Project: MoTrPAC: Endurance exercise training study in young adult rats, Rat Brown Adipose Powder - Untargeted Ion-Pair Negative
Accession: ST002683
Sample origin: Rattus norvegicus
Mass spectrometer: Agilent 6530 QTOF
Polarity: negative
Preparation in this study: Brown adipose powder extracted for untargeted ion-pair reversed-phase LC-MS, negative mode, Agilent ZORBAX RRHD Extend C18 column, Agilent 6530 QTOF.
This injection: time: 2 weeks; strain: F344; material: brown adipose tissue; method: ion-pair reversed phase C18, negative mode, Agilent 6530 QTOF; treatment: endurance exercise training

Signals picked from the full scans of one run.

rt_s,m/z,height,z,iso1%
865,1018.274,2.9e3,-,-
865,1141.000,2.8e3,-,-
865,973.997,2.6e3,-,-
865,397.124,2.3e3,-,-
865,1157.010,2.3e3,-,-
865,384.116,2.3e3,-,-
865,929.992,2.2e3,-,-
865,967.991,2.2e3,-,-
866,948.237,8.7e3,1,39
866,976.941,8.0e3,-,-
866,309.141,6.0e3,-,-
866,1146.887,4.9e3,1,33
866,980.986,4.0e3,1,72
866,1062.006,3.9e3,-,-
866,1127.114,3.8e3,1,57
866,1184.015,3.3e3,-,-
866,503.295,3.0e3,-,-
866,1164.012,2.9e3,-,-
866,1026.007,2.9e3,-,-
866,1060.003,2.9e3,-,-
866,1018.010,2.8e3,-,-
866,970.218,2.6e3,-,-
866,1002.002,2.5e3,-,-
866,985.995,2.3e3,-,-
866,1050.999,2.2e3,-,-
866,927.997,2.1e3,-,-
866,62.985,2.1e3,-,-
866,937.992,2.1e3,-,-
867,891.964,1.1e4,1,26
867,520.268,1.0e4,1,28
867,1061.915,6.4e3,-,-
867,542.253,4.2e3,-,-
867,1128.009,3.3e3,-,-
867,1104.008,3.3e3,-,-
867,1072.005,3.2e3,-,-
867,977.982,2.9e3,-,-
867,1007.999,2.9e3,-,-
867,1078.002,2.8e3,-,-
867,251.193,2.7e3,-,-
867,648.312,2.6e3,-,-
867,551.296,2.5e3,-,-
867,797.172,2.5e3,-,-
867,712.199,2.4e3,-,-
867,390.296,2.2e3,-,-
867,1018.997,2.1e3,-,-
867,365.219,2.0e3,-,-
868,787.219,7.8e3,1,46
868,503.362,7.7e3,1,35
868,702.245,7.6e3,1,44
868,872.194,7.4e3,1,37
868,957.167,7.0e3,1,37
868,617.272,6.9e3,1,48
868,595.289,5.4e3,-,-
868,1042.140,4.8e3,1,47
868,379.141,4.4e3,-,-
868,755.422,3.0e3,-,-
868,1003.993,3.0e3,-,-
868,1139.003,2.5e3,-,-
869,1192.012,3.6e3,-,-
869,1174.015,2.9e3,-,-
870,794.922,4.5e3,-,-
870,949.991,2.4e3,-,-
870,909.994,2.2e3,-,-
871,512.287,2.0e3,-,-
872,388.233,7.7e3,-,-
872,1066.276,4.9e3,1,46
872,291.188,3.3e3,-,-
872,1122.977,2.8e3,-,-
872,911.987,2.1e3,-,-
873,564.295,9.5e3,-,-
873,496.294,5.0e3,-,-
873,586.282,4.9e3,-,-
873,974.262,3.6e3,1,50
873,565.310,3.3e3,-,-
873,498.326,3.2e3,-,-
873,756.226,2.9e3,-,-
873,1068.293,2.6e3,-,-
873,1160.987,2.0e3,-,-
874,581.313,5.5e3,1,32
874,612.363,2.9e3,-,-
874,283.253,2.7e3,-,-
874,998.257,2.6e3,1,60
875,683.235,6.8e3,-,-
875,283.230,4.3e3,-,-
875,489.349,4.3e3,-,-
875,768.211,3.8e3,-,-
875,1160.914,3.6e3,-,-
875,1126.000,2.7e3,-,-
875,1079.998,2.5e3,-,-
875,1025.995,2.4e3,-,-
875,490.354,2.3e3,-,-
876,529.314,4.7e3,-,-
876,991.982,2.8e3,-,-
876,906.988,2.7e3,1,52
876,1166.002,2.3e3,-,-
876,1049.993,2.2e3,-,-
876,1151.998,2.2e3,-,-
877,505.329,8.5e3,-,-
877,990.963,5.6e3,-,-
877,280.150,5.3e3,-,-
877,527.309,3.2e3,-,-
877,688.202,3.0e3,-,-
877,578.358,2.9e3,-,-
877,737.413,2.9e3,-,-
877,1116.002,2.7e3,-,-
877,1112.000,2.1e3,-,-
877,394.160,2.1e3,-,-
878,808.572,9.7e3,1,55
878,745.445,8.3e3,1,55
878,227.195,8.2e3,-,-
878,518.253,6.0e3,-,-
878,816.259,5.3e3,-,-
878,844.922,5.2e3,-,-
878,652.062,4.4e3,-,-
878,754.499,4.3e3,-,-
878,767.425,4.2e3,1,34
878,297.233,2.8e3,-,-
878,141.013,2.1e3,-,-
878,1065.431,2.1e3,-,-
879,557.411,8.9e3,-,-
879,824.530,7.7e3,-,-
879,611.360,6.0e3,-,-
879,398.135,5.4e3,-,-
879,494.312,3.5e3,-,-
879,570.310,3.2e3,1,35
879,374.153,3.2e3,-,-
880,323.158,6.4e3,-,-
880,1155.156,4.1e3,1,48
880,293.171,2.5e3,-,-
880,631.291,2.3e3,-,-
881,821.011,1.1e4,-,-
881,482.114,8.0e3,1,38
881,905.987,7.4e3,-,-
881,734.395,5.8e3,-,-
881,680.250,3.6e3,-,-
881,1021.313,3.0e3,-,-
881,569.260,2.8e3,-,-
881,1002.287,2.1e3,-,-
882,1000.277,9.9e3,-,-
882,624.331,9.8e3,1,50
882,985.209,8.9e3,1,38
882,1070.181,6.4e3,1,44
882,825.533,4.7e3,-,-
882,1064.429,4.3e3,-,-
882,752.476,3.8e3,-,-
882,979.455,3.3e3,-,-
882,1149.408,2.5e3,-,-
882,394.166,2.4e3,-,-
882,902.236,2.3e3,-,-
882,551.303,2.1e3,-,-
883,554.289,2.3e3,-,-
884,397.221,1.0e4,-,-
884,529.279,7.4e3,-,-
884,526.305,3.5e3,-,-
884,637.346,3.4e3,-,-
884,1110.015,2.4e3,-,-
885,568.346,3.7e3,-,-
885,541.313,2.4e3,-,-
885,477.316,2.1e3,-,-
886,622.292,2.6e3,-,-
887,656.832,5.6e3,-,-
887,741.809,4.9e3,-,-
887,653.244,4.6e3,-,-
887,826.787,3.9e3,-,-
887,911.763,3.7e3,-,-
887,494.330,3.1e3,-,-
887,894.946,3.0e3,-,-
887,996.741,2.8e3,-,-
888,544.278,1.1e4,1,28
888,557.428,6.9e3,-,-
888,253.217,3.8e3,-,-
888,231.944,3.2e3,-,-
888,1089.990,3.0e3,-,-
888,497.315,2.3e3,-,-
888,896.340,2.0e3,-,-
890,609.256,1.1e4,1,35
890,323.189,8.1e3,-,-
890,920.028,4.6e3,1,34
890,829.295,4.0e3,-,-
890,1005.006,3.2e3,-,-
890,779.212,2.7e3,-,-
890,659.343,2.3e3,-,-
890,695.238,2.1e3,-,-
891,520.268,1.0e4,-,-
891,670.234,1.0e4,1,22
891,651.376,8.4e3,1,45
891,450.263,8.0e3,-,-
891,663.295,7.7e3,-,-
891,850.468,5.9e3,-,-
891,758.336,5.0e3,1,50
891,848.452,5.0e3,1,49
891,307.194,4.3e3,-,-
891,840.188,4.1e3,-,-
891,933.429,3.5e3,-,-
891,928.291,3.4e3,-,-
891,1013.268,2.9e3,-,-
891,852.586,2.7e3,1,59
891,818.502,2.6e3,-,-
891,637.360,2.5e3,-,-
891,337.185,2.1e3,-,-
